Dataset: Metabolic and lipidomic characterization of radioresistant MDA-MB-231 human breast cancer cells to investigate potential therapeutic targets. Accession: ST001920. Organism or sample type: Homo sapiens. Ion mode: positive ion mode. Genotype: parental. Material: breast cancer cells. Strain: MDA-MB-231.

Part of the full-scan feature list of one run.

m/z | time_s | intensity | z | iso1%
1038.0 | 54 | 1.6e4 | - | -
686.0 | 54 | 1.5e4 | - | -
1073.3 | 54 | 1.5e4 | - | -
832.1 | 54 | 2.1e4 | - | -
671.0 | 54 | 1.5e4 | - | -
734.5 | 54 | 2.8e4 | - | -
816.9 | 54 | 2.7e4 | - | -
762.5 | 54 | 2.6e4 | 1 | 59
627.0 | 54 | 2.4e4 | 1 | 43
585.5 | 54 | 2.1e4 | - | -
834.6 | 54 | 1.7e4 | - | -
830.9 | 54 | 1.6e4 | - | -
785.9 | 54 | 2.4e4 | - | -
1168.2 | 54 | 1.9e4 | 1 | 83
606.8 | 54 | 1.8e4 | - | -
616.8 | 54 | 1.8e4 | - | -
623.9 | 54 | 1.8e4 | - | -
766.5 | 54 | 1.6e4 | - | -
733.8 | 54 | 2.9e4 | - | -
790.4 | 54 | 2.5e4 | - | -
814.9 | 54 | 2.5e4 | - | -
790.7 | 54 | 2.2e4 | - | -
565.2 | 54 | 2.1e4 | - | -
1041.7 | 54 | 1.7e4 | - | -
793.3 | 54 | 1.6e4 | - | -
624.1 | 54 | 1.5e4 | - | -
628.7 | 54 | 1.4e4 | - | -
1008.7 | 54 | 2.0e4 | - | -
756.7 | 54 | 1.9e4 | - | -
1070.4 | 54 | 1.7e4 | - | -
562.8 | 54 | 1.5e4 | - | -
611.3 | 54 | 2.8e4 | - | -
774.6 | 54 | 2.0e4 | - | -
984.8 | 54 | 2.0e4 | - | -
504.6 | 54 | 1.8e4 | - | -
825.4 | 54 | 1.7e4 | - | -
806.5 | 54 | 1.6e4 | - | -
1009.2 | 54 | 3.1e4 | - | -
1035.5 | 54 | 2.3e4 | - | -
732.0 | 54 | 2.0e4 | - | -
1014.8 | 54 | 1.8e4 | - | -
1058.6 | 54 | 1.7e4 | - | -
684.0 | 54 | 1.7e4 | - | -
826.0 | 54 | 1.7e4 | - | -
784.0 | 54 | 1.6e4 | - | -
772.6 | 54 | 1.5e4 | - | -
532.2 | 55 | 2.7e4 | - | -
822.6 | 55 | 2.1e4 | - | -
522.4 | 55 | 1.9e4 | - | -
616.9 | 55 | 1.6e4 | - | -
562.8 | 55 | 1.5e4 | - | -
985.1 | 55 | 2.4e4 | - | -
684.1 | 55 | 2.0e4 | - | -
1025.3 | 55 | 1.9e4 | - | -
607.3 | 55 | 1.9e4 | - | -
1054.6 | 55 | 1.7e4 | - | -
719.7 | 55 | 1.6e4 | - | -
1039.4 | 55 | 1.5e4 | - | -
759.5 | 55 | 2.7e4 | - | -
1036.3 | 55 | 1.9e4 | - | -
622.6 | 55 | 1.8e4 | - | -
766.3 | 55 | 1.8e4 | - | -
612.4 | 55 | 2.2e4 | - | -
795.6 | 55 | 2.2e4 | - | -
577.9 | 55 | 2.1e4 | - | -
721.4 | 55 | 2.0e4 | - | -
704.5 | 55 | 2.0e4 | 1 | 57
796.5 | 55 | 1.8e4 | - | -
832.0 | 55 | 1.7e4 | - | -
1009.5 | 55 | 2.9e4 | - | -
808.5 | 55 | 2.3e4 | - | -
895.8 | 55 | 2.2e4 | - | -
626.7 | 55 | 2.1e4 | - | -
822.9 | 55 | 2.0e4 | 1 | 83
824.4 | 55 | 1.9e4 | - | -
1038.6 | 55 | 1.7e4 | - | -
591.4 | 55 | 1.7e4 | - | -
721.0 | 55 | 1.6e4 | - | -
960.1 | 55 | 1.5e4 | - | -
707.6 | 55 | 1.4e4 | - | -
815.3 | 55 | 2.9e4 | - | -
732.0 | 55 | 2.5e4 | - | -
627.2 | 55 | 2.2e4 | - | -
834.3 | 55 | 2.0e4 | - | -
703.5 | 55 | 1.8e4 | - | -
1015.2 | 55 | 1.8e4 | - | -
763.9 | 55 | 1.7e4 | - | -
783.0 | 55 | 1.6e4 | - | -
615.8 | 55 | 1.5e4 | - | -
677.2 | 55 | 1.5e4 | - | -
607.8 | 55 | 2.4e4 | - | -
641.1 | 55 | 2.2e4 | - | -
796.9 | 55 | 2.0e4 | - | -
896.5 | 55 | 1.7e4 | 1 | 46
800.1 | 55 | 2.8e4 | - | -
623.7 | 55 | 1.7e4 | - | -
822.0 | 55 | 1.6e4 | - | -
827.1 | 55 | 1.6e4 | - | -
778.3 | 55 | 1.5e4 | - | -
532.1 | 56 | 2.4e4 | - | -
